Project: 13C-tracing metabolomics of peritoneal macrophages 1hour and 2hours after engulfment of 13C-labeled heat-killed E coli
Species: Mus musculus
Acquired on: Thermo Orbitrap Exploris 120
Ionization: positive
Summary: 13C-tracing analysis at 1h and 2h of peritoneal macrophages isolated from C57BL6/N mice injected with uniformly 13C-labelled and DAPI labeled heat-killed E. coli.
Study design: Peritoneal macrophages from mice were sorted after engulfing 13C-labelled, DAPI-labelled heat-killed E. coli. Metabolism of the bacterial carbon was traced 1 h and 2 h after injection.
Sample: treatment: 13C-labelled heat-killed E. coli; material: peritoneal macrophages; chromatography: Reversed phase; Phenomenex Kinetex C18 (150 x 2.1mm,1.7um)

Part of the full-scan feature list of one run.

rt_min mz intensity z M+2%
1.78 847.844 1.3e5 - -
1.78 678.476 1.0e5 - -
1.78 757.637 6.7e4 - -
1.78 634.833 6.6e4 - -
1.78 780.146 6.3e4 - -
1.78 779.393 5.8e4 2 -
1.78 357.214 2.2e5 - -
1.78 727.010 1.9e5 - -
1.78 663.599 1.9e5 2 -
1.78 848.094 1.8e5 - -
1.78 726.796 1.6e5 - -
1.78 663.348 1.5e5 2 -
1.78 882.892 1.2e5 - -
1.78 726.724 1.2e5 2 -
1.78 847.677 1.1e5 3 -
1.78 70.012 8.6e4 - -
1.78 738.055 7.0e4 - -
1.79 279.170 6.7e5 - -
1.79 81.521 6.4e5 - -
1.79 82.537 4.6e5 - -
1.79 114.091 3.9e5 - -
1.79 99.014 3.1e5 - -
1.79 782.702 2.5e5 - -
1.79 318.181 1.8e5 - -
1.79 782.547 1.2e5 - -
1.79 783.011 1.2e5 - -
1.79 867.191 1.0e5 - -
1.79 835.071 9.9e4 - -
1.79 889.901 9.2e4 2 -
1.79 727.154 8.9e4 - -
1.79 171.138 8.3e5 - -
1.79 211.130 4.5e5 - -
1.79 189.148 4.3e5 - -
1.79 459.257 3.4e5 - -
1.79 176.143 2.9e5 - -
1.79 245.186 2.6e5 - -
1.79 726.867 2.0e5 - -
1.79 847.927 2.0e5 - -
1.79 201.008 1.8e5 - -
1.79 313.155 1.7e5 - -
1.79 180.065 1.7e5 - -
1.79 260.186 1.7e5 - -
1.79 253.141 1.4e5 - -
1.79 90.008 1.4e5 - -
1.80 259.202 6.8e5 - -
1.80 158.961 6.4e5 - -
1.80 110.522 3.9e5 - -
1.80 363.238 3.4e5 - -
1.80 195.993 3.2e5 - -
1.80 239.175 2.9e5 - -
1.80 171.099 2.8e5 - -
1.80 186.956 2.7e5 - -
1.80 199.988 1.9e5 - -
1.80 99.531 1.9e5 - -
1.80 782.626 1.7e5 - -
1.80 255.157 1.6e5 - -
1.80 158.003 1.6e5 - -
1.80 200.972 1.5e5 - -
1.80 113.096 1.5e5 - -
1.80 355.064 1.5e5 - -
1.80 176.972 1.1e5 - -
1.80 169.977 1.1e5 - -
1.80 172.977 8.9e4 - -
1.80 847.760 1.7e5 - -
1.80 167.013 1.7e5 - -
1.80 159.969 1.6e5 - -
1.80 125.986 1.6e5 - -
1.80 98.014 1.4e5 - -
1.80 102.536 1.4e5 - -
1.80 100.011 1.2e5 - -
1.80 283.263 9.3e4 - -
1.80 110.542 7.8e4 - -
1.80 97.515 2.8e5 - -
1.80 141.114 2.4e5 - -
1.80 293.186 2.0e5 - -
1.80 906.488 1.6e5 - -
1.80 126.972 1.4e5 - -
1.80 171.993 1.4e5 - -
1.80 77.999 1.3e5 - -
1.80 924.918 1.3e5 - -
1.80 886.418 1.1e5 - -
1.80 99.012 1.0e5 - -
1.80 112.518 9.9e4 - -
1.80 154.967 8.5e4 - -
1.80 95.044 7.5e4 - -
1.80 327.217 6.6e4 - -
1.81 204.105 6.4e5 - -
1.81 141.959 4.9e5 - -
1.81 100.076 2.3e5 - -
1.81 119.014 2.1e5 - -
1.81 203.085 1.9e5 - -
1.81 214.141 1.5e5 - -
1.81 73.532 1.2e5 - -
1.81 108.518 8.3e4 - -
1.81 291.196 6.3e4 - -
1.81 385.220 4.6e5 1 -
1.81 171.149 1.9e5 - -
1.81 345.227 1.7e5 - -
1.81 169.122 1.5e5 - -
1.81 110.519 1.2e5 - -
